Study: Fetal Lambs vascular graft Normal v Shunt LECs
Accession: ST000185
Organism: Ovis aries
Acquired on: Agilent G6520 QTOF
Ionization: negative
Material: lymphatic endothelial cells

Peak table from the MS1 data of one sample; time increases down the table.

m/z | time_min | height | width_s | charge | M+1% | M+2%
221.014 | 13.00 | 4.2e3 | 15 | - | - | -
415.068 | 13.00 | 4.1e3 | 34 | - | - | -
565.103 | 13.00 | 2.6e3 | 24 | - | - | -
277.034 | 13.00 | 2.0e3 | 19 | - | - | -
358.026 | 13.00 | 1.8e3 | 17 | - | - | -
300.173 | 13.00 | 1.5e3 | 18 | - | - | -
260.023 | 13.02 | 5.0e3 | 21 | - | - | -
373.056 | 13.02 | 4.9e3 | 44 | - | - | -
314.188 | 13.02 | 4.1e3 | 27 | - | - | -
248.981 | 13.02 | 3.3e3 | 7 | - | - | -
331.001 | 13.02 | 1.9e3 | 19 | - | - | -
530.979 | 13.02 | 1.7e3 | 27 | - | - | -
547.002 | 13.02 | 1.6e3 | 10 | - | - | -
353.178 | 13.03 | 2.8e3 | 24 | - | - | -
777.033 | 13.03 | 2.1e3 | 29 | - | - | -
282.004 | 13.03 | 1.9e3 | 22 | - | - | -
497.071 | 13.03 | 1.8e3 | 39 | - | - | -
165.063 | 13.03 | 1.7e3 | 19 | - | - | -
357.168 | 13.03 | 1.5e3 | 14 | - | - | -
218.984 | 13.03 | 1.5e3 | 6 | - | - | -
780.884 | 13.05 | 5.5e3 | 35 | - | - | -
251.062 | 13.05 | 4.4e3 | 36 | - | - | -
305.024 | 13.05 | 3.4e3 | 22 | - | - | -
207.068 | 13.05 | 3.1e3 | 258 | - | - | -
820.875 | 13.05 | 3.0e3 | 32 | - | - | -
631.079 | 13.05 | 2.9e3 | 26 | - | - | -
459.141 | 13.05 | 2.8e3 | 27 | - | - | -
309.104 | 13.05 | 2.5e3 | 35 | - | - | -
305.065 | 13.05 | 2.3e3 | 9 | - | - | -
584.972 | 13.05 | 2.1e3 | 31 | - | - | -
882.999 | 13.05 | 1.8e3 | 24 | - | - | -
227.198 | 13.05 | 1.5e3 | 16 | - | - | -
163.048 | 13.07 | 4.7e3 | 42 | - | - | -
249.080 | 13.07 | 2.3e3 | 26 | - | - | -
561.012 | 13.07 | 1.6e3 | 30 | - | - | -
379.003 | 13.07 | 1.5e3 | 23 | - | - | -
926.841 | 13.08 | 4.8e3 | 33 | 1 | 22 | -
737.043 | 13.08 | 3.0e3 | 26 | - | - | -
419.149 | 13.08 | 3.0e3 | 26 | - | - | -
525.115 | 13.08 | 2.7e3 | 27 | - | - | -
